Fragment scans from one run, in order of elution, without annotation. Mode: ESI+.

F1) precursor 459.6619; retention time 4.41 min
m=62.923 h=1.00
m=64.921 h=0.45
m=67.047 h=0.23
m=70.059 h=0.31
m=73.021 h=0.30
m=77.031 h=0.38
m=81.062 h=0.24
m=87.035 h=0.34
m=89.051 h=0.84
m=133.073 h=0.24

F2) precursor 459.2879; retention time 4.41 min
m=62.928 h=1.00
m=64.927 h=0.36
m=67.054 h=0.22
m=70.065 h=0.21
m=73.028 h=0.25
m=77.038 h=0.30
m=81.069 h=0.21
m=87.043 h=0.26
m=89.059 h=0.67
m=91.053 h=0.26

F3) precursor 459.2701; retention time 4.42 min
m=62.929 h=1.00
m=64.926 h=0.38
m=67.054 h=0.21
m=70.065 h=0.23
m=73.028 h=0.24
m=77.038 h=0.30
m=79.054 h=0.22
m=87.044 h=0.27
m=89.059 h=0.73
m=133.085 h=0.24

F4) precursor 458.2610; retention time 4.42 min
m=62.929 h=1.00
m=64.927 h=0.44
m=67.053 h=0.35
m=70.065 h=0.30
m=73.028 h=0.28
m=77.038 h=0.37
m=81.069 h=0.36
m=89.059 h=0.84
m=91.054 h=0.28
m=93.069 h=0.23

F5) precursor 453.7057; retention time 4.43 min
m=62.928 h=1.00
m=64.927 h=0.41
m=67.053 h=0.31
m=70.065 h=0.36
m=73.028 h=0.31
m=77.038 h=0.35
m=81.069 h=0.27
m=87.043 h=0.34
m=89.059 h=0.60
m=133.085 h=0.26

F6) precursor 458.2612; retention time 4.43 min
m=62.929 h=1.00
m=64.927 h=0.45
m=67.053 h=0.25
m=70.065 h=0.28
m=73.028 h=0.28
m=77.038 h=0.29
m=79.054 h=0.28
m=87.044 h=0.30
m=89.059 h=0.71
m=91.053 h=0.26

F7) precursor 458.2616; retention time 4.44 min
m=62.928 h=1.00
m=64.927 h=0.43
m=67.053 h=0.27
m=70.064 h=0.21
m=73.028 h=0.22
m=77.038 h=0.32
m=79.053 h=0.18
m=87.043 h=0.23
m=89.059 h=0.77
m=91.054 h=0.27

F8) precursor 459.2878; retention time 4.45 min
m=62.928 h=1.00
m=64.927 h=0.39
m=67.053 h=0.29
m=69.070 h=0.23
m=70.065 h=0.33
m=73.028 h=0.20
m=77.038 h=0.33
m=87.043 h=0.35
m=89.059 h=0.69
m=91.054 h=0.22

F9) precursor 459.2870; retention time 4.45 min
m=62.929 h=1.00
m=64.927 h=0.43
m=67.054 h=0.23
m=70.064 h=0.26
m=77.038 h=0.36
m=79.053 h=0.24
m=87.044 h=0.23
m=89.059 h=0.69
m=91.053 h=0.27
m=133.085 h=0.24

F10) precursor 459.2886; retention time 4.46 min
m=62.928 h=1.00
m=64.927 h=0.38
m=67.054 h=0.33
m=70.065 h=0.35
m=73.028 h=0.27
m=77.038 h=0.34
m=79.053 h=0.25
m=81.069 h=0.25
m=89.059 h=0.76
m=91.053 h=0.28

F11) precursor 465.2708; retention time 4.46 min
m=62.929 h=1.00
m=64.927 h=0.41
m=67.053 h=0.24
m=73.028 h=0.30
m=77.038 h=0.36
m=79.054 h=0.27
m=87.043 h=0.27
m=89.059 h=0.62
m=91.054 h=0.27
m=133.085 h=0.27

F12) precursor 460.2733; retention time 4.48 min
m=62.928 h=1.00
m=64.927 h=0.39
m=70.065 h=0.31
m=77.038 h=0.38
m=81.069 h=0.25
m=87.044 h=0.28
m=89.059 h=0.95
m=168.138 h=0.69
m=205.085 h=0.39
m=362.267 h=0.58

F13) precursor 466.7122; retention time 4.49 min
m=62.928 h=0.60
m=64.927 h=0.26
m=70.065 h=0.24
m=89.059 h=0.50
m=154.122 h=0.28
m=168.137 h=1.00
m=205.085 h=0.51
m=362.267 h=0.88
m=363.271 h=0.26
m=448.303 h=0.33

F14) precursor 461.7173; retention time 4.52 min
m=62.929 h=0.91
m=64.927 h=0.42
m=67.054 h=0.31
m=70.065 h=0.33
m=77.038 h=0.37
m=89.059 h=0.74
m=154.122 h=0.33
m=168.137 h=1.00
m=205.085 h=0.52
m=362.267 h=0.76

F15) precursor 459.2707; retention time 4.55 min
m=62.929 h=1.00
m=64.927 h=0.38
m=67.054 h=0.24
m=70.065 h=0.27
m=71.049 h=0.24
m=73.028 h=0.22
m=77.038 h=0.34
m=89.059 h=0.69
m=91.054 h=0.23
m=168.137 h=0.25

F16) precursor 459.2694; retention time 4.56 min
m=62.928 h=1.00
m=64.926 h=0.36
m=67.054 h=0.24
m=70.065 h=0.27
m=77.038 h=0.36
m=79.053 h=0.22
m=81.069 h=0.21
m=87.044 h=0.32
m=89.059 h=0.71
m=133.086 h=0.23

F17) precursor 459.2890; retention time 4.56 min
m=62.928 h=1.00
m=64.927 h=0.43
m=67.054 h=0.26
m=69.070 h=0.27
m=70.065 h=0.34
m=73.028 h=0.26
m=77.038 h=0.31
m=87.044 h=0.30
m=89.059 h=0.82
m=91.054 h=0.34

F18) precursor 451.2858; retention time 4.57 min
m=62.928 h=1.00
m=64.926 h=0.52
m=67.054 h=0.32
m=69.069 h=0.25
m=70.065 h=0.32
m=73.028 h=0.29
m=77.038 h=0.47
m=81.069 h=0.30
m=87.043 h=0.29
m=89.059 h=0.82

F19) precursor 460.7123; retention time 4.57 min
m=62.929 h=1.00
m=64.927 h=0.47
m=67.054 h=0.33
m=70.065 h=0.36
m=77.038 h=0.41
m=79.054 h=0.36
m=81.069 h=0.33
m=87.044 h=0.32
m=89.059 h=0.74
m=91.053 h=0.25

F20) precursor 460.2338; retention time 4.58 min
m=62.922 h=1.00
m=64.920 h=0.44
m=67.047 h=0.29
m=70.058 h=0.30
m=77.031 h=0.31
m=79.046 h=0.22
m=87.035 h=0.36
m=89.050 h=0.58
m=91.044 h=0.30
m=95.075 h=0.22

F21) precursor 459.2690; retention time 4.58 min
m=62.929 h=1.00
m=64.926 h=0.42
m=67.054 h=0.36
m=70.065 h=0.34
m=71.048 h=0.24
m=77.038 h=0.41
m=87.043 h=0.32
m=89.059 h=0.83
m=91.053 h=0.28
m=133.085 h=0.23

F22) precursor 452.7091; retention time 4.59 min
m=62.928 h=1.00
m=64.927 h=0.41
m=67.054 h=0.30
m=69.069 h=0.29
m=70.065 h=0.40
m=77.038 h=0.40
m=79.054 h=0.29
m=87.043 h=0.40
m=89.059 h=0.99
m=91.054 h=0.35

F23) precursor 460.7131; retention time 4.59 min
m=62.929 h=1.00
m=64.927 h=0.42
m=67.054 h=0.34
m=70.065 h=0.37
m=77.038 h=0.25
m=79.054 h=0.25
m=81.069 h=0.24
m=87.043 h=0.31
m=89.059 h=0.72
m=91.054 h=0.27

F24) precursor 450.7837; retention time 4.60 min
m=62.928 h=1.00
m=64.927 h=0.41
m=67.054 h=0.42
m=70.064 h=0.27
m=73.028 h=0.27
m=77.039 h=0.29
m=81.069 h=0.25
m=87.043 h=0.26
m=89.059 h=0.77
m=91.053 h=0.32

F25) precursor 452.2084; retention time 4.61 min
m=62.929 h=1.00
m=64.927 h=0.38
m=67.054 h=0.30
m=70.065 h=0.30
m=77.038 h=0.42
m=79.053 h=0.28
m=81.069 h=0.29
m=87.044 h=0.27
m=89.059 h=0.72
m=91.054 h=0.23

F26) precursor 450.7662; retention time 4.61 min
m=62.929 h=1.00
m=64.927 h=0.38
m=67.054 h=0.33
m=70.065 h=0.26
m=73.028 h=0.24
m=77.038 h=0.29
m=81.069 h=0.24
m=87.043 h=0.32
m=89.059 h=0.75
m=91.053 h=0.27

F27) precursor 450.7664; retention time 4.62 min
m=62.929 h=1.00
m=64.927 h=0.39
m=67.053 h=0.30
m=70.064 h=0.28
m=77.038 h=0.44
m=79.054 h=0.31
m=87.043 h=0.28
m=89.059 h=0.65
m=91.053 h=0.26
m=133.086 h=0.26

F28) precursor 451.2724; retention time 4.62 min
m=62.929 h=1.00
m=64.927 h=0.48
m=67.054 h=0.42
m=70.065 h=0.30
m=77.038 h=0.37
m=79.054 h=0.37
m=81.069 h=0.25
m=87.044 h=0.49
m=89.059 h=0.72
m=91.054 h=0.28

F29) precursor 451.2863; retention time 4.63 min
m=62.928 h=1.00
m=64.927 h=0.52
m=67.054 h=0.40
m=70.065 h=0.37
m=73.028 h=0.25
m=77.038 h=0.35
m=79.054 h=0.29
m=87.043 h=0.29
m=89.059 h=0.73
m=91.053 h=0.30

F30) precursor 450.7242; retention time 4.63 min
m=62.922 h=1.00
m=64.920 h=0.40
m=67.047 h=0.36
m=70.058 h=0.31
m=73.021 h=0.26
m=77.031 h=0.42
m=81.061 h=0.26
m=87.035 h=0.41
m=89.050 h=0.71
m=91.044 h=0.28

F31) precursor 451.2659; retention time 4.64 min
m=62.929 h=1.00
m=64.927 h=0.44
m=67.054 h=0.28
m=69.069 h=0.25
m=70.065 h=0.29
m=73.028 h=0.32
m=77.038 h=0.35
m=79.054 h=0.26
m=89.059 h=0.65
m=91.053 h=0.23

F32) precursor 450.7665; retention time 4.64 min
m=62.928 h=1.00
m=64.927 h=0.42
m=67.054 h=0.28
m=69.070 h=0.25
m=70.065 h=0.35
m=77.038 h=0.32
m=81.069 h=0.36
m=87.043 h=0.37
m=89.059 h=0.58
m=91.054 h=0.28

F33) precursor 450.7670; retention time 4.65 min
m=62.928 h=1.00
m=64.927 h=0.40
m=67.053 h=0.34
m=69.069 h=0.22
m=70.065 h=0.40
m=77.038 h=0.37
m=81.069 h=0.30
m=87.044 h=0.28
m=89.059 h=0.75
m=91.054 h=0.24

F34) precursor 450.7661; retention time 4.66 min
m=62.928 h=1.00
m=64.926 h=0.44
m=67.053 h=0.40
m=70.065 h=0.38
m=77.038 h=0.36
m=79.054 h=0.26
m=81.070 h=0.26
m=87.043 h=0.30
m=89.059 h=0.68
m=91.053 h=0.25

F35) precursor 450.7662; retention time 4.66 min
m=62.929 h=1.00
m=64.927 h=0.61
m=67.053 h=0.30
m=70.065 h=0.42
m=73.028 h=0.31
m=77.038 h=0.45
m=81.070 h=0.33
m=89.059 h=0.77
m=91.053 h=0.26
m=133.085 h=0.27

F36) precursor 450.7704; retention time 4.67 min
m=62.929 h=1.00
m=64.927 h=0.49
m=67.054 h=0.34
m=70.065 h=0.38
m=73.028 h=0.32
m=77.038 h=0.39
m=81.069 h=0.32
m=87.043 h=0.33
m=89.059 h=0.87
m=91.054 h=0.27

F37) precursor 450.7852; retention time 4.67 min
m=62.929 h=1.00
m=64.927 h=0.44
m=67.054 h=0.26
m=70.065 h=0.37
m=73.028 h=0.22
m=77.038 h=0.31
m=79.053 h=0.21
m=81.069 h=0.29
m=89.059 h=0.79
m=91.054 h=0.26

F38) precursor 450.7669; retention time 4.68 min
m=62.929 h=1.00
m=64.927 h=0.46
m=67.054 h=0.25
m=70.064 h=0.33
m=77.038 h=0.28
m=81.069 h=0.25
m=87.044 h=0.29
m=89.059 h=0.86
m=91.054 h=0.30
m=133.086 h=0.25

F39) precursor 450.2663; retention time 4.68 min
m=62.928 h=1.00
m=64.927 h=0.43
m=67.054 h=0.31
m=69.070 h=0.31
m=70.065 h=0.35
m=77.038 h=0.37
m=79.053 h=0.31
m=81.069 h=0.25
m=87.044 h=0.27
m=89.059 h=0.88

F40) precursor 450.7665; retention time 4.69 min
m=62.929 h=1.00
m=64.927 h=0.35
m=67.054 h=0.30
m=70.065 h=0.31
m=77.038 h=0.29
m=79.054 h=0.20
m=81.069 h=0.22
m=87.043 h=0.21
m=89.059 h=0.74
m=133.085 h=0.23

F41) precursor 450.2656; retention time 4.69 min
m=62.929 h=1.00
m=64.927 h=0.39
m=67.054 h=0.32
m=70.065 h=0.42
m=77.038 h=0.42
m=79.054 h=0.25
m=81.069 h=0.26
m=87.044 h=0.30
m=89.059 h=0.75
m=91.054 h=0.31

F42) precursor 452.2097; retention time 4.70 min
m=62.929 h=1.00
m=64.927 h=0.40
m=67.054 h=0.33
m=70.065 h=0.38
m=73.028 h=0.29
m=77.038 h=0.39
m=81.068 h=0.36
m=89.059 h=0.73
m=91.053 h=0.36
m=133.085 h=0.26

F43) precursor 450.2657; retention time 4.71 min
m=62.929 h=1.00
m=64.927 h=0.39
m=67.054 h=0.31
m=70.065 h=0.30
m=73.028 h=0.23
m=77.038 h=0.40
m=81.069 h=0.23
m=87.044 h=0.30
m=89.059 h=0.68
m=91.054 h=0.23

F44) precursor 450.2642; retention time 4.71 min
m=62.929 h=1.00
m=64.927 h=0.38
m=67.054 h=0.36
m=69.070 h=0.29
m=70.065 h=0.35
m=73.028 h=0.29
m=77.038 h=0.39
m=79.054 h=0.32
m=87.044 h=0.30
m=89.059 h=0.80

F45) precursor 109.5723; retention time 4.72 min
m=62.928 h=1.00
m=64.926 h=0.43
m=67.054 h=0.24
m=70.065 h=0.23
m=73.028 h=0.30
m=77.038 h=0.37
m=79.054 h=0.24
m=87.043 h=0.30
m=89.059 h=0.65
m=91.054 h=0.34

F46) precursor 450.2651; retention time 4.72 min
m=62.928 h=1.00
m=64.927 h=0.44
m=67.054 h=0.34
m=70.065 h=0.24
m=77.038 h=0.29
m=79.054 h=0.26
m=81.069 h=0.29
m=87.044 h=0.27
m=89.059 h=0.77
m=91.053 h=0.25

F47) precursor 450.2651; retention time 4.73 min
m=62.928 h=1.00
m=64.927 h=0.40
m=67.054 h=0.34
m=69.069 h=0.27
m=70.065 h=0.32
m=71.049 h=0.23
m=77.038 h=0.41
m=81.070 h=0.26
m=87.044 h=0.26
m=89.059 h=0.67

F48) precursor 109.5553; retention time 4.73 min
m=62.928 h=1.00
m=64.927 h=0.38
m=67.053 h=0.27
m=70.065 h=0.33
m=77.038 h=0.34
m=81.070 h=0.31
m=87.043 h=0.33
m=89.060 h=0.80
m=91.054 h=0.34
m=95.084 h=0.24

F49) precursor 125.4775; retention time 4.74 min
m=62.929 h=1.00
m=64.927 h=0.47
m=67.054 h=0.47
m=70.065 h=0.34
m=77.038 h=0.48
m=79.053 h=0.26
m=81.069 h=0.33
m=87.044 h=0.34
m=89.059 h=0.89
m=95.084 h=0.28

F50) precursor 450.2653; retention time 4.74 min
m=62.928 h=1.00
m=64.927 h=0.46
m=67.054 h=0.39
m=69.070 h=0.23
m=70.065 h=0.30
m=73.028 h=0.24
m=77.038 h=0.30
m=79.054 h=0.25
m=81.069 h=0.28
m=89.059 h=0.67

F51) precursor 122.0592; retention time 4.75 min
m=62.928 h=1.00
m=64.927 h=0.33
m=67.054 h=0.37
m=70.065 h=0.36
m=73.028 h=0.29
m=77.038 h=0.54
m=79.053 h=0.34
m=81.069 h=0.29
m=89.059 h=0.83
m=91.054 h=0.30

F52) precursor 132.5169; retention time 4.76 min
m=62.929 h=1.00
m=64.927 h=0.37
m=67.054 h=0.39
m=69.070 h=0.24
m=70.065 h=0.29
m=77.038 h=0.38
m=81.070 h=0.24
m=87.043 h=0.35
m=89.059 h=0.61
m=93.069 h=0.25

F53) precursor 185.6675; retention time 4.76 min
m=62.929 h=1.00
m=64.927 h=0.35
m=67.054 h=0.34
m=70.065 h=0.36
m=71.049 h=0.24
m=77.038 h=0.36
m=79.054 h=0.29
m=81.070 h=0.24
m=89.059 h=0.75
m=91.054 h=0.24

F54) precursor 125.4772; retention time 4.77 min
m=62.928 h=1.00
m=64.926 h=0.52
m=67.054 h=0.40
m=69.070 h=0.32
m=70.065 h=0.32
m=77.038 h=0.40
m=79.054 h=0.30
m=87.043 h=0.35
m=89.059 h=0.71
m=91.053 h=0.31

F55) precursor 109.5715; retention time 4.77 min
m=62.929 h=1.00
m=64.927 h=0.30
m=67.054 h=0.26
m=70.064 h=0.23
m=77.038 h=0.38
m=79.053 h=0.26
m=81.069 h=0.23
m=87.043 h=0.26
m=89.059 h=0.67
m=98.983 h=0.20

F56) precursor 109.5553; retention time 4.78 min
m=62.928 h=1.00
m=64.926 h=0.43
m=67.053 h=0.39
m=70.065 h=0.44
m=73.029 h=0.31
m=77.038 h=0.41
m=79.054 h=0.31
m=87.043 h=0.35
m=89.059 h=0.82
m=91.053 h=0.37

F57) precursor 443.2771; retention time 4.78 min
m=62.928 h=1.00
m=64.927 h=0.47
m=67.054 h=0.28
m=70.065 h=0.44
m=73.028 h=0.24
m=77.038 h=0.42
m=79.054 h=0.23
m=87.043 h=0.26
m=89.059 h=0.81
m=91.054 h=0.30

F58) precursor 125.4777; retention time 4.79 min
m=62.928 h=1.00
m=64.927 h=0.38
m=67.054 h=0.32
m=69.069 h=0.30
m=70.065 h=0.51
m=77.038 h=0.33
m=81.069 h=0.25
m=87.043 h=0.27
m=89.059 h=0.79
m=91.054 h=0.31

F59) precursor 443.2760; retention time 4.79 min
m=62.929 h=1.00
m=64.927 h=0.39
m=67.054 h=0.41
m=70.065 h=0.80
m=73.028 h=0.30
m=77.038 h=0.37
m=81.069 h=0.30
m=87.043 h=0.29
m=89.059 h=0.69
m=91.054 h=0.25

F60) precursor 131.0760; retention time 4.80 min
m=62.929 h=1.00
m=64.927 h=0.42
m=67.054 h=0.52
m=70.065 h=0.82
m=77.038 h=0.36
m=79.053 h=0.32
m=81.069 h=0.30
m=88.075 h=0.48
m=89.059 h=0.89
m=91.054 h=0.33

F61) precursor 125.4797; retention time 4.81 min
m=62.928 h=1.00
m=64.927 h=0.35
m=67.054 h=0.32
m=70.065 h=0.69
m=77.038 h=0.27
m=79.054 h=0.22
m=81.069 h=0.22
m=88.075 h=0.34
m=89.059 h=0.66
m=91.054 h=0.23

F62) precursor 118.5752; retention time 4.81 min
m=62.928 h=1.00
m=64.927 h=0.38
m=67.054 h=0.30
m=69.069 h=0.30
m=70.065 h=0.84
m=77.038 h=0.39
m=81.069 h=0.28
m=87.044 h=0.32
m=88.075 h=0.36
m=89.059 h=0.75

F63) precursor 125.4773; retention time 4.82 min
m=62.928 h=1.00
m=64.927 h=0.35
m=67.054 h=0.32
m=70.065 h=0.84
m=71.085 h=0.26
m=77.038 h=0.39
m=87.043 h=0.26
m=88.075 h=0.40
m=89.059 h=0.62
m=91.053 h=0.25

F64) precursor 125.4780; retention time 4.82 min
m=62.928 h=0.98
m=64.927 h=0.47
m=67.053 h=0.32
m=69.070 h=0.34
m=70.065 h=1.00
m=77.038 h=0.41
m=79.054 h=0.29
m=81.069 h=0.31
m=88.075 h=0.42
m=89.059 h=0.67

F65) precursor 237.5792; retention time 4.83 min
m=62.923 h=1.00
m=64.921 h=0.44
m=70.058 h=0.90
m=73.022 h=0.28
m=77.031 h=0.26
m=81.062 h=0.27
m=87.035 h=0.31
m=88.067 h=0.40
m=89.052 h=0.67
m=91.046 h=0.24

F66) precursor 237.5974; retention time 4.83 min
m=62.929 h=1.00
m=64.927 h=0.41
m=67.054 h=0.48
m=70.065 h=0.98
m=73.028 h=0.29
m=77.038 h=0.39
m=81.069 h=0.29
m=87.044 h=0.30
m=88.075 h=0.45
m=89.059 h=0.77

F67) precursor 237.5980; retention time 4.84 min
m=62.928 h=1.00
m=64.926 h=0.42
m=67.054 h=0.56
m=70.065 h=0.93
m=73.028 h=0.43
m=77.038 h=0.28
m=81.069 h=0.31
m=88.075 h=0.48
m=89.059 h=0.88
m=133.085 h=0.26

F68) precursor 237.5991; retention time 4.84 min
m=62.928 h=0.84
m=64.926 h=0.32
m=67.054 h=0.35
m=70.065 h=1.00
m=73.028 h=0.37
m=77.038 h=0.30
m=81.070 h=0.31
m=88.075 h=0.33
m=89.059 h=0.61
m=91.053 h=0.32

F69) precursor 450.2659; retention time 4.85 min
m=62.929 h=1.00
m=64.927 h=0.36
m=67.054 h=0.33
m=70.065 h=0.85
m=73.028 h=0.34
m=77.038 h=0.26
m=81.070 h=0.29
m=87.043 h=0.35
m=88.075 h=0.34
m=89.060 h=0.69

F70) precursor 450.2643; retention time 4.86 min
m=62.928 h=1.00
m=64.927 h=0.45
m=67.054 h=0.42
m=70.065 h=0.65
m=73.028 h=0.31
m=77.038 h=0.38
m=81.069 h=0.30
m=88.075 h=0.27
m=89.059 h=0.67
m=91.054 h=0.36

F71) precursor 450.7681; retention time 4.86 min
m=62.929 h=1.00
m=64.926 h=0.41
m=67.054 h=0.29
m=70.065 h=0.59
m=73.028 h=0.35
m=77.038 h=0.43
m=81.069 h=0.26
m=87.043 h=0.25
m=89.059 h=0.72
m=91.054 h=0.28

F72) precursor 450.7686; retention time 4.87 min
m=62.929 h=1.00
m=64.927 h=0.49
m=67.054 h=0.48
m=69.070 h=0.37
m=70.065 h=0.64
m=73.028 h=0.33
m=77.038 h=0.44
m=81.069 h=0.38
m=88.076 h=0.31
m=89.059 h=0.70

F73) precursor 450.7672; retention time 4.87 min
m=62.929 h=1.00
m=64.927 h=0.43
m=67.053 h=0.33
m=70.065 h=0.60
m=73.028 h=0.34
m=77.038 h=0.40
m=79.053 h=0.26
m=81.069 h=0.30
m=87.043 h=0.26
m=89.059 h=0.73

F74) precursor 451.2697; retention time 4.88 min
m=62.928 h=1.00
m=64.927 h=0.49
m=67.054 h=0.41
m=70.065 h=0.66
m=73.028 h=0.45
m=77.038 h=0.40
m=79.054 h=0.35
m=81.069 h=0.33
m=87.043 h=0.36
m=89.059 h=0.91

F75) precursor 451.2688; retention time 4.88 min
m=62.929 h=1.00
m=64.927 h=0.38
m=67.054 h=0.39
m=70.065 h=0.43
m=73.028 h=0.40
m=77.038 h=0.37
m=81.069 h=0.30
m=87.043 h=0.34
m=89.060 h=0.78
m=91.053 h=0.31

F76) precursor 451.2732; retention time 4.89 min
m=62.929 h=1.00
m=64.927 h=0.49
m=67.054 h=0.32
m=70.064 h=0.48
m=73.028 h=0.36
m=77.038 h=0.44
m=79.053 h=0.26
m=87.043 h=0.30
m=89.059 h=0.85
m=91.053 h=0.33

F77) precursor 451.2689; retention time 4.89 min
m=62.929 h=1.00
m=64.927 h=0.36
m=67.054 h=0.28
m=70.065 h=0.37
m=73.028 h=0.44
m=77.038 h=0.41
m=81.070 h=0.27
m=87.044 h=0.25
m=89.059 h=0.78
m=91.054 h=0.24

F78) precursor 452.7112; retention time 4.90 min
m=62.929 h=1.00
m=64.927 h=0.45
m=67.054 h=0.28
m=70.064 h=0.38
m=73.028 h=0.40
m=77.038 h=0.45
m=81.069 h=0.29
m=87.043 h=0.25
m=89.059 h=0.73
m=91.054 h=0.44

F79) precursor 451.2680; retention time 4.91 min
m=62.929 h=1.00
m=64.927 h=0.37
m=67.054 h=0.47
m=70.065 h=0.48
m=73.028 h=0.31
m=77.038 h=0.44
m=79.053 h=0.29
m=81.069 h=0.34
m=89.059 h=0.71
m=91.054 h=0.46

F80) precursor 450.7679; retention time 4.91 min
m=62.929 h=1.00
m=64.927 h=0.40
m=67.054 h=0.27
m=70.065 h=0.35
m=73.028 h=0.28
m=77.038 h=0.49
m=81.069 h=0.27
m=87.043 h=0.29
m=89.059 h=0.71
m=91.054 h=0.60

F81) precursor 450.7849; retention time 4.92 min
m=62.929 h=1.00
m=64.926 h=0.44
m=67.053 h=0.35
m=70.065 h=0.31
m=77.038 h=0.54
m=79.054 h=0.27
m=81.068 h=0.30
m=87.044 h=0.31
m=89.059 h=0.71
m=91.054 h=0.75

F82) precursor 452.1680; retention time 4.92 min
m=62.923 h=1.00
m=64.920 h=0.41
m=67.048 h=0.34
m=69.064 h=0.22
m=70.059 h=0.40
m=73.021 h=0.25
m=77.031 h=0.62
m=81.062 h=0.27
m=89.051 h=0.73
m=91.046 h=0.90

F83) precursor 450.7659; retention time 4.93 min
m=62.929 h=0.90
m=64.926 h=0.34
m=67.054 h=0.33
m=70.065 h=0.29
m=73.028 h=0.24
m=77.038 h=0.52
m=81.070 h=0.27
m=89.059 h=0.56
m=91.053 h=1.00
m=135.043 h=0.23

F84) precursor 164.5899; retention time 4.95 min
m=62.928 h=0.70
m=64.927 h=0.33
m=67.054 h=0.25
m=70.065 h=0.49
m=77.038 h=0.38
m=79.054 h=0.20
m=81.069 h=0.21
m=87.043 h=0.26
m=89.059 h=0.46
m=91.054 h=1.00

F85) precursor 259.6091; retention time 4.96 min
m=62.929 h=0.49
m=64.927 h=0.21
m=67.054 h=0.17
m=70.064 h=0.66
m=77.038 h=0.33
m=79.054 h=0.16
m=87.043 h=0.14
m=88.075 h=0.17
m=89.059 h=0.36
m=91.054 h=1.00

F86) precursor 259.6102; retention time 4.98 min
m=62.928 h=0.59
m=64.927 h=0.26
m=67.054 h=0.23
m=70.065 h=1.00
m=77.038 h=0.44
m=79.054 h=0.20
m=81.069 h=0.16
m=88.075 h=0.35
m=89.059 h=0.45
m=91.054 h=0.60

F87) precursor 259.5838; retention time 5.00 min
m=62.922 h=0.74
m=64.920 h=0.25
m=67.047 h=0.20
m=70.058 h=1.00
m=77.031 h=0.48
m=79.046 h=0.29
m=81.061 h=0.24
m=88.066 h=0.32
m=89.050 h=0.55
m=91.044 h=0.53

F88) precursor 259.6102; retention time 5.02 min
m=62.928 h=1.00
m=64.927 h=0.40
m=67.054 h=0.39
m=69.069 h=0.30
m=70.065 h=0.93
m=77.038 h=0.56
m=81.069 h=0.28
m=88.075 h=0.32
m=89.059 h=0.60
m=91.053 h=0.52

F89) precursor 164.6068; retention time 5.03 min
m=62.929 h=1.00
m=64.927 h=0.37
m=67.053 h=0.35
m=70.065 h=0.70
m=77.038 h=0.60
m=81.069 h=0.28
m=87.044 h=0.29
m=88.075 h=0.28
m=89.059 h=0.74
m=91.053 h=0.36

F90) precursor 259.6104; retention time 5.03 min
m=62.928 h=1.00
m=64.927 h=0.50
m=67.054 h=0.50
m=69.069 h=0.29
m=70.065 h=0.74
m=73.028 h=0.34
m=77.038 h=0.51
m=79.054 h=0.30
m=89.059 h=0.73
m=91.054 h=0.46

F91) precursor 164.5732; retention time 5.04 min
m=62.922 h=1.00
m=64.920 h=0.43
m=67.047 h=0.34
m=69.063 h=0.29
m=70.058 h=0.67
m=77.030 h=0.46
m=81.062 h=0.28
m=87.035 h=0.27
m=89.050 h=0.64
m=91.044 h=0.38

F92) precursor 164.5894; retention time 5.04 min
m=62.929 h=1.00
m=64.927 h=0.39
m=67.054 h=0.38
m=69.070 h=0.38
m=70.065 h=0.54
m=73.028 h=0.29
m=77.038 h=0.54
m=88.075 h=0.31
m=89.059 h=0.67
m=91.054 h=0.39

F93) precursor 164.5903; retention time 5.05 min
m=62.929 h=1.00
m=64.927 h=0.39
m=67.054 h=0.29
m=70.065 h=0.58
m=73.028 h=0.29
m=77.038 h=0.53
m=81.069 h=0.32
m=87.044 h=0.33
m=89.059 h=0.83
m=91.053 h=0.37

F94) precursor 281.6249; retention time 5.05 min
m=62.928 h=1.00
m=64.927 h=0.40
m=67.053 h=0.41
m=69.069 h=0.29
m=70.065 h=0.46
m=77.038 h=0.50
m=79.054 h=0.28
m=81.069 h=0.27
m=89.059 h=0.79
m=91.054 h=0.44

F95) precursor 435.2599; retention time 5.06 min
m=62.928 h=1.00
m=64.927 h=0.47
m=67.054 h=0.34
m=69.069 h=0.32
m=70.065 h=0.54
m=77.038 h=0.53
m=81.070 h=0.32
m=87.043 h=0.31
m=89.059 h=0.72
m=91.053 h=0.43

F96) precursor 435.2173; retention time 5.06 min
m=62.923 h=1.00
m=64.921 h=0.37
m=67.047 h=0.50
m=69.062 h=0.32
m=70.058 h=0.46
m=73.021 h=0.27
m=77.031 h=0.64
m=81.061 h=0.28
m=89.051 h=0.66
m=91.045 h=0.41

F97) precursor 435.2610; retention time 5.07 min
m=62.928 h=1.00
m=64.927 h=0.40
m=67.054 h=0.53
m=69.069 h=0.39
m=70.065 h=0.61
m=73.028 h=0.32
m=77.038 h=0.58
m=81.069 h=0.34
m=89.059 h=0.76
m=91.054 h=0.40

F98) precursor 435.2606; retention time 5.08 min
m=62.928 h=1.00
m=64.927 h=0.41
m=67.053 h=0.43
m=69.070 h=0.34
m=70.065 h=0.58
m=73.028 h=0.30
m=77.038 h=0.56
m=81.069 h=0.34
m=89.059 h=0.83
m=91.053 h=0.47

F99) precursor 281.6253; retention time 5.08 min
m=62.929 h=1.00
m=64.926 h=0.45
m=67.053 h=0.44
m=69.069 h=0.34
m=70.064 h=0.47
m=77.038 h=0.43
m=81.069 h=0.46
m=87.044 h=0.34
m=89.059 h=0.86
m=91.054 h=0.37

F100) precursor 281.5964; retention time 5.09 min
m=62.923 h=1.00
m=64.920 h=0.34
m=67.047 h=0.37
m=69.063 h=0.34
m=70.058 h=0.40
m=73.021 h=0.32
m=77.030 h=0.61
m=81.061 h=0.36
m=89.051 h=0.86
m=91.045 h=0.39

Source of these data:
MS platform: 6540 Q-TOF LC/MS
Study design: Each run is a single purified toxin, so there are no biological comparison groups.
Preparation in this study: Purified toxin standards analysed by reverse-phase LC-MS/MS on an Agilent 6540 Q-TOF.
Sample: material: azaspiracid AZA-9; run type: standard
Project: MetaboLights MTBLS599 - GNPS Marine toxins spectral database for dereplication purpose
Repository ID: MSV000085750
